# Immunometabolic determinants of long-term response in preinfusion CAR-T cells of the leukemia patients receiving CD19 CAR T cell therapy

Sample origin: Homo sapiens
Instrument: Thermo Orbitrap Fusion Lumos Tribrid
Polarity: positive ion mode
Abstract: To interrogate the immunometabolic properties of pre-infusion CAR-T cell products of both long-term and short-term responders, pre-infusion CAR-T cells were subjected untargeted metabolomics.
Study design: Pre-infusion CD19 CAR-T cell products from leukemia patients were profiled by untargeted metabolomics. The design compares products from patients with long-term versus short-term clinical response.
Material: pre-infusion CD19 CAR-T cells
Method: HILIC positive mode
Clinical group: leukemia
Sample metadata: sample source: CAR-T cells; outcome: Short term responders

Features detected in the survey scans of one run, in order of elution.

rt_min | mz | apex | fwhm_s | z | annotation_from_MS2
6.91 | 324.0408 | 2.8e6 | 2 | - |
6.91 | 284.9724 | 1.9e6 | 3 | - |
6.91 | 333.9921 | 1.7e6 | 3 | - |
6.91 | 498.1124 | 1.6e6 | 3 | - |
6.91 | 580.1154 | 1.6e6 | 3 | - |
6.91 | 416.1098 | 1.6e6 | 2 | - |
6.94 | 186.9875 | 2.3e6 | 9 | - |
6.94 | 246.9511 | 1.8e6 | 9 | - |
6.95 | 244.9541 | 5.4e6 | 8 | - |
6.95 | 408.9603 | 2.4e6 | 7 | - |
6.96 | 762.0198 | 1.4e7 | 7 | 1 |
6.96 | 681.0185 | 4.9e6 | 7 | 1 |
6.96 | 75.4456 | 2.5e6 | 7 | - |
6.96 | 490.9632 | 2.3e6 | 7 | - |
6.96 | 572.9657 | 1.7e6 | 5 | - |
6.96 | 326.9571 | 1.7e6 | 6 | - |
6.96 | 268.9719 | 1.6e6 | 10 | - |
6.96 | 75.4470 | 1.3e6 | 7 | - |
6.96 | 84.5570 | 1.3e6 | 7 | - |
6.97 | 178.2851 | 6.0e6 | 7 | - |
6.98 | 515.0528 | 2.5e6 | 7 | - |
6.98 | 161.0184 | 1.5e6 | 7 | - |
6.99 | 268.9986 | 1.3e9 | 9 | 1 |
6.99 | 186.9954 | 4.6e8 | 9 | 1 |
6.99 | 351.0016 | 4.2e8 | 9 | 1 |
6.99 | 104.9923 | 2.1e8 | 9 | 1 |
6.99 | 254.9829 | 6.6e6 | 9 | - |
6.99 | 515.0442 | 1.5e6 | 5 | - |
6.99 | 664.9980 | 1.3e6 | 7 | - |
7.00 | 638.0124 | 4.9e6 | 7 | 2 |
7.00 | 178.2819 | 3.2e6 | 5 | - |
7.00 | 720.5165 | 3.0e6 | 6 | - |
7.00 | 761.5180 | 2.9e6 | 7 | - |
7.01 | 433.0047 | 4.8e8 | 7 | 1 |
7.01 | 597.0109 | 1.9e8 | 7 | 1 |
7.01 | 418.9892 | 3.0e6 | 7 | - |
7.01 | 679.5154 | 2.7e6 | 7 | - |
7.02 | 515.0077 | 3.6e8 | 8 | 1 |
7.02 | 679.0136 | 1.1e8 | 7 | 1 |
7.02 | 761.0165 | 6.5e7 | 7 | - |
7.02 | 268.9815 | 9.6e6 | 8 | - |
7.02 | 720.0149 | 8.1e6 | 7 | 1 |
7.02 | 350.9763 | 3.3e6 | 8 | - |
7.02 | 186.9855 | 3.0e6 | 8 | - |
7.02 | 500.9922 | 2.6e6 | 8 | - |
7.02 | 187.0034 | 1.9e6 | 7 | - |
7.02 | 104.9881 | 1.9e6 | 8 | - |
7.02 | 582.9950 | 1.8e6 | 6 | - |
7.02 | 336.9861 | 1.8e6 | 8 | - |
7.02 | 748.9899 | 1.3e6 | 6 | - |
7.05 | 202.2165 | 4.2e6 | 90 | - | C12H28NO+
7.06 | 666.9871 | 1.4e6 | 6 | 2 |
7.14 | 140.0681 | 1.8e6 | 11 | 1 |
7.15 | 189.0048 | 2.4e6 | 3 | - |
7.15 | 167.0228 | 1.7e6 | 3 | - |
7.15 | 271.0079 | 1.5e6 | 2 | - |
7.20 | 447.0761 | 3.9e6 | 8 | 1 |
7.20 | 529.0789 | 1.9e6 | 8 | - |
7.21 | 283.0699 | 1.8e7 | 15 | 1 |
7.21 | 365.0729 | 5.4e6 | 9 | 1 |
7.23 | 197.0492 | 1.7e6 | 4 | - |
7.23 | 219.0312 | 1.4e6 | 4 | - |
7.32 | 113.1072 | 1.4e6 | 23 | - | 1,4-Diazabicyclo[2.2.2]octane, C6H12N2 [M+H]+
7.36 | 239.1061 | 7.2e7 | 5 | 1 |
7.36 | 499.1867 | 4.9e6 | 4 | 1 | C8H18N2O4S [2M+Na]+
7.36 | 521.1685 | 3.0e6 | 5 | 1 |
7.36 | 543.1505 | 2.4e6 | 5 | 1 |
7.36 | 297.1592 | 2.3e6 | 4 | 1 |
7.36 | 477.2046 | 2.1e6 | 4 | 1 | C16H37N4O8S2+
7.54 | 113.1072 | 1.3e6 | 3 | - |
7.57 | 113.1072 | 1.3e6 | 14 | - |
7.61 | 162.1124 | 3.1e6 | 8 | 1 | C7H16NO3+
7.68 | 132.0767 | 1.5e6 | 8 | 1 | Creatine, C4H9N3O2 [M+H]+
7.90 | 335.0950 | 7.5e6 | 27 | - | C11H20NaO10+
7.97 | 365.1054 | 5.0e7 | 7 | 1 |
8.04 | 74.0964 | 1.8e6 | 114 | - |
8.18 | 130.0498 | 1.5e6 | 2 | - |
8.19 | 280.0921 | 9.7e6 | 7 | 1 | C8H20NO6P [M+Na]+
8.20 | 258.1102 | 1.7e7 | 7 | 1 | C8H21NO6P+
8.22 | 147.0765 | 3.7e6 | 6 | 1 | Glutamine, C5H10N2O3 [M+H]+
8.22 | 130.0498 | 2.3e6 | 3 | 1 |
8.40 | 260.0271 | 1.4e6 | 7 | 1 |
8.41 | 238.0452 | 3.1e6 | 7 | 1 |
8.41 | 216.0631 | 3.0e6 | 7 | 1 |
8.55 | 348.0703 | 9.1e6 | 6 | 1 |
8.55 | 370.0523 | 3.0e6 | 6 | 1 | adenosine 5'-monophosphate, C10H14N5O7P [M+Na]+
8.57 | 136.0617 | 4.7e6 | 122 | - | Adenine, C5H5N5 [M+H]+
8.62 | 252.0197 | 1.2e6 | 34 | 1 |
8.64 | 131.1178 | 1.4e6 | 55 | - | C6H15N2O+
8.73 | 84.0443 | 2.8e6 | 2 | 1 | C4H6NO+
8.74 | 113.1073 | 1.6e6 | 65 | - |
8.74 | 371.0364 | 1.2e6 | 3 | 1 | Inosine-5'-monophosphate, C10H13N4O8P [M+Na]+
8.75 | 130.0499 | 8.3e6 | 4 | 1 |
8.75 | 102.0549 | 1.6e6 | 4 | 1 |
8.76 | 148.0606 | 4.1e7 | 4 | 1 | glutamic acid, C5H9NO4 [M+H]+
8.76 | 349.0544 | 1.7e6 | 5 | 1 |
8.78 | 302.9464 | 1.8e6 | 12 | 1 |
8.81 | 308.0913 | 4.6e6 | 6 | 1 |
8.82 | 336.8942 | 1.9e6 | 6 | 1 |
8.84 | 280.9643 | 5.0e6 | 7 | 1 |
8.84 | 416.8606 | 4.7e6 | 5 | 1 |
8.84 | 438.8424 | 1.8e6 | 7 | 1 |
8.96 | 324.0593 | 2.6e6 | 5 | 1 |
9.02 | 364.0654 | 3.6e6 | 4 | 1 |
9.06 | 183.0530 | 1.9e6 | 12 | - |
9.06 | 97.0283 | 1.4e6 | 2 | 1 |
9.09 | 381.1004 | 6.7e7 | 6 | 1 |
9.09 | 359.1186 | 2.2e7 | 4 | 1 | Lactobionic acid, C12H22O12 [M+H]+
9.09 | 376.1453 | 2.2e7 | 4 | 1 | Lactobionic acid, C12H22O12 [M+NH4]+
9.09 | 179.0551 | 1.1e7 | 4 | 1 |
9.09 | 133.0495 | 6.0e6 | 4 | 1 |
9.09 | 197.0656 | 4.4e6 | 4 | 1 |
9.09 | 115.0389 | 3.4e6 | 5 | 1 |
9.09 | 125.0233 | 3.0e6 | 4 | 1 | C6H5O3+
9.09 | 85.0284 | 1.7e6 | 2 | 1 |
9.09 | 330.1396 | 1.6e6 | 5 | 1 |
9.09 | 252.0198 | 1.5e6 | 44 | 1 |
9.09 | 341.1079 | 1.3e6 | 4 | 1 | C12H21O11+
9.09 | 397.0742 | 1.3e6 | 6 | 1 |
9.09 | 739.2109 | 1.3e6 | 5 | 1 |
9.10 | 560.0787 | 4.4e6 | 4 | 1 | C15H24N5O14P2+
9.10 | 500.1376 | 3.6e6 | 5 | 1 |
9.10 | 97.0283 | 2.1e6 | 3 | 1 |
9.12 | 85.0284 | 1.4e6 | 3 | 1 |
9.12 | 159.1128 | 1.2e6 | 135 | - | C7H15N2O2+
9.14 | 175.1190 | 7.2e6 | 6 | 1 | Arginine, C6H14N4O2 [M+H]+
9.17 | 142.0264 | 2.0e6 | 15 | - |
9.24 | 113.1073 | 1.5e6 | 3 | - |
9.33 | 405.0096 | 1.9e6 | 4 | 1 |
9.37 | 159.1128 | 1.2e6 | 5 | - |
9.40 | 184.0734 | 2.1e7 | 19 | 1 | C5H15NO4P+
9.40 | 262.0508 | 1.4e6 | 19 | 1 |
9.62 | 136.0618 | 4.9e6 | 28 | - | Adenine, C5H5N5 [M+H]+
9.62 | 113.1073 | 1.6e6 | 24 | - |
9.82 | 167.0484 | 1.9e6 | 21 | - |
9.82 | 222.0014 | 2.3e6 | 22 | 1 |
9.84 | 113.1073 | 1.7e6 | 24 | - |
9.85 | 165.0509 | 1.3e7 | 21 | 1 |
9.85 | 124.0243 | 2.5e6 | 20 | 1 |
9.87 | 199.0013 | 4.5e6 | 128 | - |
9.87 | 142.0349 | 4.3e6 | 21 | 1 |
9.87 | 184.0456 | 2.3e6 | 21 | - |
9.88 | 200.9967 | 1.9e6 | 123 | - |
10.10 | 113.1073 | 1.7e6 | 3 | - |
10.21 | 159.1128 | 1.8e6 | 55 | - |
10.23 | 113.1073 | 1.7e6 | 7 | - |
10.27 | 113.1073 | 1.9e6 | 7 | - |
10.61 | 98.0712 | 3.0e6 | 2 | 1 | C4H8N3+
10.64 | 159.1128 | 1.9e6 | 21 | - |
10.69 | 113.1073 | 1.9e6 | 20 | - |
10.85 | 98.0712 | 2.9e6 | 2 | - | C4H8N3+
10.96 | 98.0712 | 1.9e6 | 6 | - | C4H8N3+
10.96 | 122.0964 | 1.3e6 | 7 | - | C8H12N+
11.04 | 122.0964 | 1.3e6 | 3 | - | C8H12N+
11.09 | 122.0964 | 1.4e6 | 2 | - | C8H12N+
11.19 | 122.0965 | 1.4e6 | 6 | - | C8H12N+
11.33 | 87.0917 | 1.5e6 | 73 | - | C4H11N2+
11.34 | 98.0712 | 3.7e6 | 6 | 1 | C4H8N3+
11.37 | 122.0965 | 1.6e6 | 8 | - | C8H12N+
11.38 | 98.0712 | 4.1e6 | 3 | - | C4H8N3+
11.39 | 136.0618 | 9.0e6 | 122 | 1 | Adenine, C5H5N5 [M+H]+
11.39 | 159.1128 | 4.0e6 | 46 | 1 | C7H15N2O2+
11.44 | 181.0286 | 2.7e6 | 41 | - |
11.45 | 140.0018 | 4.4e6 | 42 | 1 |
11.45 | 158.0125 | 1.4e6 | 43 | - |
11.45 | 173.1285 | 2.0e6 | 57 | - | C8H17N2O2+
11.46 | 90.0913 | 1.3e6 | 48 | - |
11.48 | 131.1179 | 5.6e6 | 60 | 1 |
11.48 | 113.1073 | 4.0e6 | 61 | - |
11.48 | 159.1128 | 3.8e6 | 19 | - | C7H15N2O2+
11.50 | 122.0965 | 1.4e6 | 3 | - | C8H12N+
11.52 | 123.0553 | 2.1e6 | 114 | 1 | C6H7N2O+
11.53 | 124.0524 | 2.8e6 | 83 | 1 |
11.57 | 155.9743 | 1.3e6 | 56 | - |
11.59 | 122.0964 | 1.5e6 | 7 | - | C8H12N+
11.67 | 130.1590 | 1.5e6 | 2 | - |
11.71 | 202.2165 | 4.1e6 | 17 | 1 | C12H28NO+
11.74 | 130.1590 | 1.7e6 | 5 | - |
11.78 | 130.1590 | 1.7e6 | 6 | 1 |
11.86 | 130.1590 | 1.3e6 | 6 | - |
11.89 | 122.0964 | 1.4e6 | 13 | - | C8H12N+
11.94 | 122.0964 | 1.4e6 | 10 | - | C8H12N+
12.08 | 113.1073 | 1.3e6 | 27 | - |
12.16 | 122.0964 | 1.2e6 | 2 | - | C8H12N+
12.28 | 122.0964 | 1.2e6 | 6 | - | C8H12N+
12.36 | 122.0964 | 1.2e6 | 3 | - | C8H12N+
12.43 | 122.0964 | 1.2e6 | 7 | - | C8H12N+
12.47 | 98.0712 | 1.6e6 | 5 | - | C4H8N3+
12.54 | 122.0964 | 1.4e6 | 5 | - | C8H12N+
12.58 | 85.0760 | 2.1e6 | 4 | 1 | C4H9N2+
12.59 | 98.0712 | 1.6e6 | 4 | - | C4H8N3+
12.72 | 122.0964 | 1.5e6 | 9 | - | C8H12N+
12.82 | 98.0712 | 1.7e6 | 2 | - | C4H8N3+
12.85 | 122.0965 | 1.6e6 | 4 | - | C8H12N+
13.02 | 85.0760 | 2.4e6 | 2 | - | C4H9N2+
13.04 | 122.0964 | 2.0e6 | 11 | - | C8H12N+
13.07 | 85.0760 | 1.9e6 | 3 | - | C4H9N2+
13.07 | 98.0712 | 1.6e6 | 4 | 1 | C4H8N3+
13.13 | 122.0964 | 2.2e6 | 7 | - | C8H12N+
13.13 | 136.0617 | 4.6e6 | 7 | - |
13.16 | 98.0712 | 2.0e6 | 2 | - | C4H8N3+
13.19 | 136.0617 | 4.8e6 | 5 | - |
13.22 | 122.0964 | 2.4e6 | 4 | - | C8H12N+
13.24 | 85.0760 | 2.5e6 | 3 | - | C4H9N2+
13.24 | 98.0712 | 1.8e6 | 3 | - | C4H8N3+
13.29 | 136.0617 | 4.2e6 | 10 | - |
13.29 | 122.0964 | 2.4e6 | 5 | - | C8H12N+
13.33 | 98.0712 | 2.3e6 | 4 | - | C4H8N3+
13.33 | 83.0603 | 1.2e6 | 28 | - | C4H7N2+
13.38 | 85.0760 | 2.6e6 | 7 | - | C4H9N2+
13.40 | 122.0964 | 2.8e6 | 5 | - | C8H12N+
13.44 | 136.0617 | 3.9e6 | 35 | - |
13.52 | 122.0964 | 3.1e6 | 12 | - | C8H12N+
13.53 | 85.0760 | 2.9e6 | 4 | 1 |
13.53 | 130.1590 | 1.3e6 | 14 | - |
13.68 | 98.0712 | 2.5e6 | 3 | - | C4H8N3+
13.68 | 83.0603 | 1.3e6 | 5 | - | C4H7N2+
13.69 | 85.0760 | 5.1e6 | 2 | - |
13.72 | 122.0964 | 3.3e6 | 10 | - | C8H12N+
13.77 | 85.0760 | 3.1e6 | 3 | 1 | C4H9N2+
13.85 | 122.0964 | 3.9e6 | 5 | - | C8H12N+
13.88 | 85.0760 | 2.8e6 | 2 | - | C4H9N2+
13.98 | 98.0712 | 2.2e6 | 3 | - | C4H8N3+
13.99 | 130.1590 | 2.1e6 | 6 | - |
14.08 | 136.0617 | 2.8e6 | 60 | - |
14.10 | 130.1590 | 2.1e6 | 6 | - |
14.15 | 85.0760 | 2.3e6 | 3 | 1 | C4H9N2+
14.22 | 130.1590 | 2.4e6 | 7 | - |
14.26 | 125.1073 | 1.6e6 | 40 | - | C7H13N2+
14.28 | 85.0760 | 4.0e6 | 3 | 1 | C4H9N2+
14.28 | 98.0712 | 1.6e6 | 2 | - | C4H8N3+
14.34 | 85.0760 | 3.4e6 | 2 | - | C4H9N2+
14.34 | 98.0712 | 1.6e6 | 2 | - |
14.36 | 130.1590 | 3.1e6 | 5 | - |
14.39 | 125.1073 | 2.0e6 | 6 | - | C7H13N2+
14.41 | 85.0760 | 3.0e6 | 2 | - |
14.49 | 85.0760 | 3.4e6 | 2 | 1 | C4H9N2+
14.49 | 125.1073 | 1.7e6 | 3 | - | C7H13N2+
14.49 | 83.0603 | 1.3e6 | 21 | - | C4H7N2+
14.50 | 130.1590 | 2.5e6 | 4 | - |
14.53 | 130.1590 | 3.5e6 | 4 | - |
14.53 | 98.0712 | 2.6e6 | 4 | - | C4H8N3+
14.53 | 125.1073 | 1.8e6 | 6 | - | C7H13N2+
14.53 | 83.0603 | 1.6e6 | 3 | - |
14.54 | 100.0756 | 1.4e6 | 7 | - |
14.62 | 85.0760 | 3.6e6 | 3 | - | C4H9N2+
14.62 | 130.1590 | 2.9e6 | 6 | - |
14.67 | 98.0712 | 1.9e6 | 2 | - | C4H8N3+
14.71 | 130.1590 | 3.2e6 | 3 | - |
14.73 | 100.0756 | 1.4e6 | 8 | - |
14.76 | 85.0760 | 3.2e6 | 3 | - | C4H9N2+
14.76 | 98.0712 | 2.7e6 | 3 | - | C4H8N3+
14.76 | 125.1073 | 2.1e6 | 20 | - | C7H13N2+
14.76 | 83.0603 | 1.8e6 | 18 | - | C4H7N2+
14.76 | 97.0760 | 1.2e6 | 12 | - | C5H9N2+
14.77 | 130.1590 | 3.1e6 | 2 | - |
14.77 | 100.0756 | 1.4e6 | 3 | - |
14.80 | 130.1590 | 3.1e6 | 6 | - |
14.81 | 100.0756 | 1.4e6 | 3 | - |
14.94 | 122.0964 | 7.3e6 | 61 | - | C8H12N+
14.94 | 130.1590 | 3.3e6 | 5 | - |
14.94 | 100.0756 | 1.6e6 | 7 | - |
14.98 | 85.0760 | 3.1e6 | 5 | - | C4H9N2+
